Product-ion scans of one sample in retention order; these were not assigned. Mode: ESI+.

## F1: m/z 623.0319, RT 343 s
MZ: 623.0314 ab: 81.4
MZ: 558.0150 ab: 32.6
MZ: 541.0057 ab: 8.9
MZ: 540.0040 ab: 100.0
MZ: 477.9851 ab: 40.3
MZ: 475.9894 ab: 24.5
MZ: 457.9775 ab: 6.6
MZ: 455.9834 ab: 22.8
MZ: 415.9671 ab: 15.6
MZ: 413.9702 ab: 15.7
MZ: 395.9603 ab: 4.7
MZ: 393.9644 ab: 27.6
MZ: 353.9489 ab: 5.6
MZ: 351.9520 ab: 8.4
MZ: 333.9376 ab: 4.5
MZ: 331.9457 ab: 12.3
MZ: 329.9485 ab: 4.4
MZ: 291.9276 ab: 4.1
MZ: 290.9160 ab: 4.7
MZ: 289.9325 ab: 7.2
MZ: 287.9368 ab: 4.2
MZ: 269.9256 ab: 6.4

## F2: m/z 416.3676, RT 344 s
MZ: 416.3664 ab: 20.6
MZ: 313.2879 ab: 4.7
MZ: 312.2878 ab: 29.9
MZ: 311.2841 ab: 100.0
MZ: 251.0325 ab: 3.1
MZ: 185.1322 ab: 2.4
MZ: 150.0928 ab: 6.2
MZ: 132.0802 ab: 83.8
MZ: 114.0669 ab: 7.3
MZ: 110.0485 ab: 3.2
MZ: 95.0595 ab: 4.2
MZ: 70.0364 ab: 2.7

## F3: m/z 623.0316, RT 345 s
MZ: 623.0318 ab: 84.2
MZ: 558.0146 ab: 34.8
MZ: 541.0067 ab: 10.1
MZ: 540.0038 ab: 100.0
MZ: 477.9854 ab: 36.5
MZ: 475.9901 ab: 25.5
MZ: 457.9794 ab: 6.4
MZ: 455.9828 ab: 22.0
MZ: 415.9663 ab: 15.3
MZ: 413.9714 ab: 16.9
MZ: 395.9620 ab: 4.8
MZ: 393.9637 ab: 28.4
MZ: 373.9604 ab: 4.6
MZ: 353.9485 ab: 5.3
MZ: 351.9519 ab: 10.3
MZ: 333.9404 ab: 4.8
MZ: 331.9452 ab: 16.2
MZ: 291.9272 ab: 4.5
MZ: 290.9165 ab: 5.2
MZ: 289.9330 ab: 8.6
MZ: 287.9362 ab: 5.2
MZ: 269.9245 ab: 4.9

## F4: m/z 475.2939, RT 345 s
MZ: 419.2260 ab: 4.4
MZ: 364.1681 ab: 19.1
MZ: 363.1642 ab: 66.6
MZ: 308.1046 ab: 13.5
MZ: 307.0988 ab: 78.6
MZ: 252.0350 ab: 13.5
MZ: 251.0335 ab: 100.0

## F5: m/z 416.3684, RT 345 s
MZ: 416.3699 ab: 17.9
MZ: 312.2880 ab: 22.5
MZ: 311.2852 ab: 100.0
MZ: 251.0346 ab: 11.5
MZ: 150.0927 ab: 7.3
MZ: 134.0810 ab: 3.8
MZ: 132.0797 ab: 83.1
MZ: 114.0681 ab: 14.7
MZ: 95.0621 ab: 2.9
MZ: 88.0484 ab: 5.6
MZ: 84.0542 ab: 3.3

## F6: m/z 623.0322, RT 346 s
MZ: 623.0309 ab: 89.8
MZ: 558.0150 ab: 35.0
MZ: 541.0076 ab: 9.0
MZ: 540.0035 ab: 100.0
MZ: 477.9848 ab: 39.8
MZ: 475.9907 ab: 23.0
MZ: 457.9798 ab: 6.9
MZ: 455.9832 ab: 22.5
MZ: 415.9668 ab: 15.6
MZ: 413.9709 ab: 16.6
MZ: 395.9609 ab: 4.3
MZ: 393.9636 ab: 24.1
MZ: 353.9487 ab: 6.4
MZ: 351.9512 ab: 9.0
MZ: 333.9405 ab: 4.7
MZ: 331.9441 ab: 14.8
MZ: 311.9376 ab: 4.3
MZ: 291.9272 ab: 4.3
MZ: 290.9160 ab: 6.0
MZ: 289.9319 ab: 7.6
MZ: 287.9364 ab: 4.7
MZ: 269.9246 ab: 4.7

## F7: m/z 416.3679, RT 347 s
MZ: 416.3681 ab: 16.2
MZ: 312.2863 ab: 18.1
MZ: 311.2841 ab: 100.0
MZ: 251.0303 ab: 5.6
MZ: 193.0712 ab: 3.9
MZ: 150.0901 ab: 5.2
MZ: 133.0818 ab: 5.3
MZ: 132.0806 ab: 62.7
MZ: 114.0682 ab: 11.6
MZ: 88.0484 ab: 14.4
MZ: 84.0523 ab: 4.4

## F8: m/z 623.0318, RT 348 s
MZ: 623.0322 ab: 87.5
MZ: 558.0154 ab: 34.0
MZ: 541.0079 ab: 10.2
MZ: 540.0040 ab: 100.0
MZ: 477.9849 ab: 39.0
MZ: 475.9905 ab: 25.7
MZ: 457.9784 ab: 6.6
MZ: 455.9821 ab: 22.6
MZ: 415.9665 ab: 13.2
MZ: 413.9716 ab: 15.0
MZ: 393.9640 ab: 28.2
MZ: 373.9576 ab: 4.8
MZ: 353.9481 ab: 6.0
MZ: 351.9530 ab: 9.6
MZ: 331.9453 ab: 15.0
MZ: 311.9380 ab: 4.6
MZ: 291.9275 ab: 4.5
MZ: 290.9168 ab: 5.1
MZ: 289.9322 ab: 8.7
MZ: 287.9355 ab: 4.8
MZ: 269.9246 ab: 5.0
MZ: 125.9689 ab: 5.0

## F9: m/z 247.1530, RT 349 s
MZ: 154.0528 ab: 19.6
MZ: 148.0667 ab: 15.6
MZ: 125.0638 ab: 5.5
MZ: 124.0638 ab: 100.0
MZ: 120.0582 ab: 35.1
MZ: 107.0362 ab: 10.5
MZ: 98.0342 ab: 10.4

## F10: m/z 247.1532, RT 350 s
MZ: 154.0552 ab: 13.4
MZ: 153.0451 ab: 6.1
MZ: 150.9490 ab: 6.5
MZ: 148.0675 ab: 24.8
MZ: 125.0678 ab: 5.0
MZ: 124.0649 ab: 100.0
MZ: 120.0570 ab: 19.0
MZ: 107.0355 ab: 10.8
MZ: 98.0342 ab: 8.0
MZ: 70.0346 ab: 5.4

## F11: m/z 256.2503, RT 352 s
MZ: 256.2506 ab: 100.0
MZ: 130.1000 ab: 8.2
MZ: 114.0695 ab: 4.5
MZ: 102.0675 ab: 6.9
MZ: 88.0490 ab: 11.9

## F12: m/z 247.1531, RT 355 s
MZ: 189.1020 ab: 5.0
MZ: 172.0926 ab: 5.8
MZ: 154.0540 ab: 18.3
MZ: 148.0666 ab: 25.7
MZ: 124.0643 ab: 100.0
MZ: 120.0575 ab: 24.5
MZ: 107.0371 ab: 14.7
MZ: 98.0342 ab: 5.4
MZ: 70.0360 ab: 9.8

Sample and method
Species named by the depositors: Skin microbe isolates
Mass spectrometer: impact HD
Medium: TSB
Extract: SPE HLB, 100% MeOH elution
Setting: human skin isolate
Material: culture extract of skin isolate
Dataset: Human Skin Microbiome Isolates
Tags: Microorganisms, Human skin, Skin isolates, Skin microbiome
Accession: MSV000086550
